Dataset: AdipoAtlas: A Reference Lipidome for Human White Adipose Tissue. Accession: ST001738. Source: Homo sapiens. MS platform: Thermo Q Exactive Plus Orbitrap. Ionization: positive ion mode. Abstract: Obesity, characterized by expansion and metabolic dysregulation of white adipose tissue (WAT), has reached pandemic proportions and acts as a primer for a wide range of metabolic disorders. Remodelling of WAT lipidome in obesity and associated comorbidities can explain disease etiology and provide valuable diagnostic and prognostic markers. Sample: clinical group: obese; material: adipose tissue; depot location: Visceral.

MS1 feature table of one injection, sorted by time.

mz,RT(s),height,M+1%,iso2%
416.373,279,2.8e5,-,-
333.974,279,2.1e5,-,-
711.468,280,6.4e5,-,-
201.002,280,3.7e5,-,-
212.016,280,2.8e5,-,-
594.360,280,2.5e5,63,-
184.065,280,2.4e5,-,-
353.084,281,2.2e5,-,-
188.118,281,2.2e5,-,-
153.113,281,7.2e5,-,-
151.098,281,6.0e5,-,-
165.113,281,3.8e5,-,-
178.109,281,2.8e5,-,-
396.711,282,8.4e5,-,-
214.095,282,3.6e5,-,-
214.084,283,4.4e5,-,-
217.012,283,3.1e5,-,-
203.069,283,2.9e5,-,-
397.213,283,4.3e5,-,-
176.983,284,1.1e6,-,-
747.998,284,2.1e5,-,-
201.072,284,1.9e6,-,-
165.965,284,2.3e5,-,-
160.987,284,2.3e5,-,-
162.969,285,1.3e6,8,51
572.348,286,3.4e5,-,-
175.001,286,2.6e5,-,-
160.970,286,4.7e5,-,-
297.942,286,4.6e5,-,-
163.968,286,3.0e5,-,-
374.326,288,4.3e5,19,-
282.191,288,2.5e5,-,-
214.095,289,3.6e5,-,-
157.978,289,2.1e5,-,-
205.038,289,3.2e5,-,-
158.996,289,2.2e5,-,-
315.964,290,8.3e5,-,-
179.978,290,4.1e5,-,-
202.000,291,1.2e6,-,-
711.970,291,4.9e5,18,-
198.996,291,3.5e5,-,-
201.976,291,3.5e5,-,-
316.962,291,3.1e5,-,-
201.002,291,2.8e5,-,-
206.992,291,2.3e5,-,-
170.027,291,2.0e5,-,-
697.453,291,1.7e6,73,-
320.958,291,1.1e6,11,-
205.994,291,6.0e5,-,-
317.959,291,3.9e5,-,-
612.431,291,3.3e5,33,-
193.986,292,1.7e6,-,-
214.085,292,3.4e5,-,-
198.997,292,2.9e5,-,-
202.013,293,3.6e5,-,-
292.948,293,2.1e5,-,-
515.292,293,2.9e5,-,-
217.049,294,2.0e6,-,-
214.095,294,3.2e5,-,-
191.980,294,2.6e5,-,-
177.981,294,2.6e6,-,-
161.968,294,1.4e6,-,-
162.005,294,4.1e5,-,-
279.931,294,3.4e5,-,-
537.274,294,2.9e5,-,-
202.073,294,2.7e5,-,-
299.940,294,2.1e5,-,-
408.753,294,2.0e5,-,-
455.260,295,6.3e5,20,-
698.456,295,6.0e5,-,-
184.062,295,4.7e5,-,-
403.739,295,2.3e5,-,-
361.244,295,1.5e6,21,-
297.991,295,1.0e6,10,-
153.113,295,9.2e5,-,-
151.098,295,6.4e5,-,-
300.024,295,3.9e5,-,-
445.750,295,3.0e5,-,-
201.002,295,2.9e5,-,-
163.098,295,2.7e5,-,-
784.489,295,2.5e5,47,-
392.748,296,2.9e5,46,-
245.188,297,6.7e5,-,-
174.957,297,3.2e5,-,-
155.154,297,1.6e6,-,-
159.016,297,6.4e5,-,-
214.084,297,4.1e5,-,-
720.970,298,2.0e5,-,-
173.140,298,2.8e5,-,-
489.692,298,2.3e5,82,-
155.154,299,1.7e6,13,-
584.400,299,9.7e5,28,9
302.196,299,7.8e5,17,-
733.481,299,5.9e5,-,-
200.023,299,4.8e5,-,-
282.013,299,4.5e5,-,-
183.076,299,3.9e5,-,-
240.065,299,2.6e5,-,-
165.102,300,5.4e5,-,-
274.975,300,3.8e5,-,-
